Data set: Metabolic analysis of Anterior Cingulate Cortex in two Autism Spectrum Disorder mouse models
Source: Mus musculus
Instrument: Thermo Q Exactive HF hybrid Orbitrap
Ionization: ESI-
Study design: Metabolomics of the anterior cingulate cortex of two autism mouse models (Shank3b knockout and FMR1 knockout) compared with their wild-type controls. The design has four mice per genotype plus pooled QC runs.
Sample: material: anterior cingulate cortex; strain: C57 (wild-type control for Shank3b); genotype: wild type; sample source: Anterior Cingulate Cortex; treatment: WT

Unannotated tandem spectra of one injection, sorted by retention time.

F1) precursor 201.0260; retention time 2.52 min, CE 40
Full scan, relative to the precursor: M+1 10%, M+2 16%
mz = [59.014, 99.926, 157.037, 158.893, 159.015, 159.895, 201.027]
height = [1000, 151, 58, 35, 24, 44, 120]

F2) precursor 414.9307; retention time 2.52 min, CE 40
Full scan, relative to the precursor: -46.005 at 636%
mz = [59.014, 82.939, 100.073, 134.141, 302.304]
height = [1000, 268, 278, 269, 363]

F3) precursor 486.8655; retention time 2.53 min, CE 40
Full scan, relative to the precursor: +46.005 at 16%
mz = [146.031, 165.972, 327.920, 468.199]
height = [955, 989, 956, 1000]

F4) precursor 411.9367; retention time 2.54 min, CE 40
mz = [59.014, 110.001, 202.218, 234.977, 235.973]
height = [1000, 132, 114, 208, 718]

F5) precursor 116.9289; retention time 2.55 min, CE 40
mz = [99.926, 100.926, 116.929]
height = [331, 21, 1000]

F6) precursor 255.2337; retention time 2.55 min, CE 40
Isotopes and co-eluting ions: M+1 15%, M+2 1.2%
mz = [123.937, 255.234]
height = [6, 1000]

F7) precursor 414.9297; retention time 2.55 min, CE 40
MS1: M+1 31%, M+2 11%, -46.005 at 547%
mz = [59.014, 107.252, 302.289, 412.916]
height = [1000, 616, 814, 591]

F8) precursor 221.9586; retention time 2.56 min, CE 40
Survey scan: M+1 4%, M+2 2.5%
mz = [57.598, 57.934, 59.014, 83.322, 94.663, 138.600, 177.969]
height = [66, 83, 1000, 79, 63, 71, 571]

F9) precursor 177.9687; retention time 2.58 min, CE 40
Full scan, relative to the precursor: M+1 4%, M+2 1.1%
mz = [59.014, 90.924, 91.932, 151.953]
height = [1000, 31, 27, 24]

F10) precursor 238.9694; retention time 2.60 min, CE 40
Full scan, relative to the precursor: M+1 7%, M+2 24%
mz = [59.014, 110.073, 116.929, 117.929, 142.926, 152.933, 176.895, 194.907, 195.907, 211.946, 220.903, 238.970]
height = [1000, 22, 503, 34, 132, 35, 82, 345, 30, 64, 54, 47]

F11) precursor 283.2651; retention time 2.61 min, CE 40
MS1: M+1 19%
mz = [70.816, 283.265]
height = [10, 1000]

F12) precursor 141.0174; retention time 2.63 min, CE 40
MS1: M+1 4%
mz = [59.014, 64.934, 98.311]
height = [1000, 90, 104]

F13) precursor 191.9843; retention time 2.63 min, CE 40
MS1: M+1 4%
mz = [59.014, 107.926, 150.935]
height = [1000, 68, 30]

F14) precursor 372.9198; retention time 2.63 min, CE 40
mz = [59.014, 78.723, 114.175, 236.975, 289.576]
height = [1000, 106, 116, 143, 119]

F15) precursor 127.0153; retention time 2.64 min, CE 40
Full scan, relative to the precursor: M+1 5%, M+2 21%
mz = [62.573, 74.976, 83.447, 85.566, 87.775, 96.656]
height = [808, 727, 840, 1000, 746, 820]

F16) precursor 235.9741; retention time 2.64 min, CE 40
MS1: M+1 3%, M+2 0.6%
mz = [59.014, 191.984, 208.951, 235.974]
height = [1000, 79, 29, 48]

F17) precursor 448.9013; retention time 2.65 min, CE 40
mz = [50.108, 61.686, 65.584, 67.172, 84.348, 346.871]
height = [808, 650, 683, 652, 713, 1000]

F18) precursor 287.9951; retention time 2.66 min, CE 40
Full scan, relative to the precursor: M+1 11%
mz = [59.014, 68.643, 90.253, 217.090, 227.975]
height = [1000, 69, 68, 66, 83]

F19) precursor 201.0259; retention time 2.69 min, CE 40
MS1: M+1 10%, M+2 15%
mz = [59.014, 99.926, 100.926, 157.036, 158.894, 159.015, 159.895, 201.025]
height = [1000, 206, 23, 34, 69, 37, 51, 107]

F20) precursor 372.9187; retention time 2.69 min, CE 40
mz = [59.014, 98.136, 101.139, 108.095, 174.933, 193.964, 194.962, 196.173, 198.046, 236.974]
height = [1000, 146, 165, 155, 172, 157, 162, 140, 120, 144]

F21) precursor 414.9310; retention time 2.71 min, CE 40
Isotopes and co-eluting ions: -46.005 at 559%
mz = [59.014, 80.972, 236.973, 277.092]
height = [1000, 542, 523, 503]

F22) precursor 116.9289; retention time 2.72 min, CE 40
mz = [99.926, 100.926, 116.929]
height = [348, 20, 1000]

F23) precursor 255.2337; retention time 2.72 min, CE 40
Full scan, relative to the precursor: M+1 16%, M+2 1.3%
mz = [125.142, 255.234]
height = [6, 1000]

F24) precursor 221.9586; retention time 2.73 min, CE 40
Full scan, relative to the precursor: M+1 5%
mz = [59.014, 60.765, 88.002, 127.665, 177.969]
height = [1000, 91, 74, 76, 494]

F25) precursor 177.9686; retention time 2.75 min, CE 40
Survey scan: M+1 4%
mz = [59.014, 90.924, 91.922, 91.932, 151.953, 177.968]
height = [1000, 45, 21, 28, 33, 33]

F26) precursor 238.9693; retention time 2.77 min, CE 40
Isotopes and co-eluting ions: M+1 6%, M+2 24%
mz = [59.014, 61.018, 99.926, 110.073, 116.929, 117.930, 142.926, 152.933, 154.063, 176.896, 194.907, 195.906, 211.947, 220.903, 238.971]
height = [1000, 26, 21, 29, 503, 41, 145, 54, 27, 74, 356, 35, 38, 58, 48]

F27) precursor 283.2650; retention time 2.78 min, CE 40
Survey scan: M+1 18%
mz = [70.815, 283.265]
height = [10, 1000]

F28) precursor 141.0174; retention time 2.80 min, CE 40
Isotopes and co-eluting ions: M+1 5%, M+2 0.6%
mz = [59.014, 91.961, 132.967]
height = [1000, 91, 90]

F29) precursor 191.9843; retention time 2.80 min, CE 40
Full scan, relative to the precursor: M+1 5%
mz = [59.014, 90.924, 107.927]
height = [1000, 24, 89]

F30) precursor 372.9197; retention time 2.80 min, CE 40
mz = [59.014, 68.401, 77.746, 99.978, 110.543, 132.624, 223.497, 236.974]
height = [1000, 155, 123, 137, 146, 144, 159, 183]

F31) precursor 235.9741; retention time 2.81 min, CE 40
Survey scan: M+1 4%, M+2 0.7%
mz = [59.014, 191.985, 208.951, 235.974]
height = [1000, 76, 28, 54]

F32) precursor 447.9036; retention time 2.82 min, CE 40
mz = [74.326, 84.406, 87.622, 101.142, 129.715, 209.449, 299.880]
height = [772, 623, 709, 1000, 726, 739, 777]

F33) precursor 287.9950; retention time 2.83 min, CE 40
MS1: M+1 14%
mz = [59.014, 154.095, 203.973, 227.973]
height = [1000, 72, 73, 69]

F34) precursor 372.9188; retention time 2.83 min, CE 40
mz = [58.050, 59.014, 64.055, 131.122, 213.972, 236.974, 253.736]
height = [113, 1000, 118, 128, 139, 220, 124]

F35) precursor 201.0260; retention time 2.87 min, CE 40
mz = [59.014, 99.926, 100.927, 157.036, 158.894, 159.016, 159.895, 201.026]
height = [1000, 216, 22, 73, 88, 31, 58, 164]

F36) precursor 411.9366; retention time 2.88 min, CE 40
mz = [59.014, 190.936, 234.976, 235.974, 309.335]
height = [1000, 117, 214, 533, 106]

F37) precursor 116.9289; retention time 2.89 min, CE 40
mz = [99.926, 100.926, 116.929]
height = [330, 16, 1000]

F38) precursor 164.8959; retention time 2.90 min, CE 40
mz = [118.925, 147.895, 150.034, 164.896]
height = [72, 41, 37, 1000]

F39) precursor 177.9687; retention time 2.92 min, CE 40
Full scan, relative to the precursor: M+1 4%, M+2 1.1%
mz = [59.014, 90.924, 91.932]
height = [1000, 45, 32]

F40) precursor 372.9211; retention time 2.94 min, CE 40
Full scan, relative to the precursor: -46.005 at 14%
mz = [55.961, 59.014, 115.921, 174.935, 236.972]
height = [108, 1000, 162, 132, 191]

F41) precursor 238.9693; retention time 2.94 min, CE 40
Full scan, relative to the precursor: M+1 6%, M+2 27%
mz = [59.014, 60.017, 61.018, 116.929, 117.929, 142.925, 152.933, 176.895, 194.907, 194.979, 195.907, 211.946, 220.902, 238.969]
height = [1000, 27, 32, 535, 36, 171, 24, 89, 442, 35, 38, 48, 66, 62]

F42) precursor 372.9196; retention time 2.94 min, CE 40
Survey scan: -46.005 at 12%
mz = [59.014, 67.901, 127.001, 129.916, 166.899, 174.933, 193.963, 236.973, 255.920]
height = [1000, 168, 195, 198, 197, 182, 209, 377, 160]

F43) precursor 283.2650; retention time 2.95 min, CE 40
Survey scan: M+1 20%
mz = [70.816, 283.265]
height = [10, 1000]

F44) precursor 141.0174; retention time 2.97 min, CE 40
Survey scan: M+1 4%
mz = [59.014, 61.339, 78.754, 81.837, 82.598, 93.869]
height = [1000, 100, 99, 111, 109, 104]

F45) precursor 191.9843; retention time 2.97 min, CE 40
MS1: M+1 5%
mz = [59.014, 90.924, 107.927, 150.935]
height = [1000, 32, 79, 21]

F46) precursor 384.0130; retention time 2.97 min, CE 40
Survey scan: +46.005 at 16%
mz = [59.014, 135.032, 208.758, 209.960, 384.014]
height = [315, 968, 213, 333, 1000]

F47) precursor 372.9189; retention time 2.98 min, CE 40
mz = [59.014, 115.921, 209.124, 310.214]
height = [1000, 251, 203, 186]

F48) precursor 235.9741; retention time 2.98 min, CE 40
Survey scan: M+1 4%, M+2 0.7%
mz = [59.014, 191.985, 208.951, 235.974]
height = [1000, 77, 29, 47]

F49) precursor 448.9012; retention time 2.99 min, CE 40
mz = [59.110, 101.139, 346.872, 406.891]
height = [628, 609, 1000, 865]

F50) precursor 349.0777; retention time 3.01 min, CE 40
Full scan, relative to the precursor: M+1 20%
mz = [135.032, 205.567, 227.762, 264.470, 267.074]
height = [1000, 130, 135, 169, 698]

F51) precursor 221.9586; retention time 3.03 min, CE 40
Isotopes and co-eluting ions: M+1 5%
mz = [59.014, 72.905, 177.123, 177.969]
height = [1000, 96, 102, 689]

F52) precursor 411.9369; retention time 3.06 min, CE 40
mz = [59.014, 101.136, 109.954, 199.944, 235.974]
height = [1000, 117, 123, 141, 553]

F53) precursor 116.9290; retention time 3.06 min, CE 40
mz = [99.926, 100.926, 116.929]
height = [327, 16, 1000]

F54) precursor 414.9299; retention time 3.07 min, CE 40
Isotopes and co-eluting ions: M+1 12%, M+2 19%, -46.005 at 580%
mz = [50.745, 58.663, 59.014, 74.806, 85.703, 131.097, 140.481, 179.086]
height = [539, 475, 1000, 567, 442, 547, 532, 463]

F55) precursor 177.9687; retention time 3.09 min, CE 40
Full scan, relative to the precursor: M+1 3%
mz = [59.014, 90.924, 91.921, 91.932, 151.953]
height = [1000, 32, 21, 26, 26]

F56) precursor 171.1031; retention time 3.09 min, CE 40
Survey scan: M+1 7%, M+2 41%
mz = [127.113, 171.103]
height = [63, 1000]

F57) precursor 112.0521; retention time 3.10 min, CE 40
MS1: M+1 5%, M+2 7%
mz = [59.655, 80.623, 112.052]
height = [26, 28, 1000]

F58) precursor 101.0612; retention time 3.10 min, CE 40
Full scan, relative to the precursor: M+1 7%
mz = [57.035, 101.061]
height = [53, 1000]

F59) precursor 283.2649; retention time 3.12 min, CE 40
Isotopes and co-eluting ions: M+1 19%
mz = [168.156, 283.265]
height = [5, 1000]

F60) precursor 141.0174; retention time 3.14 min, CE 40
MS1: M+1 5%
mz = [59.014, 110.958, 116.874]
height = [1000, 89, 107]
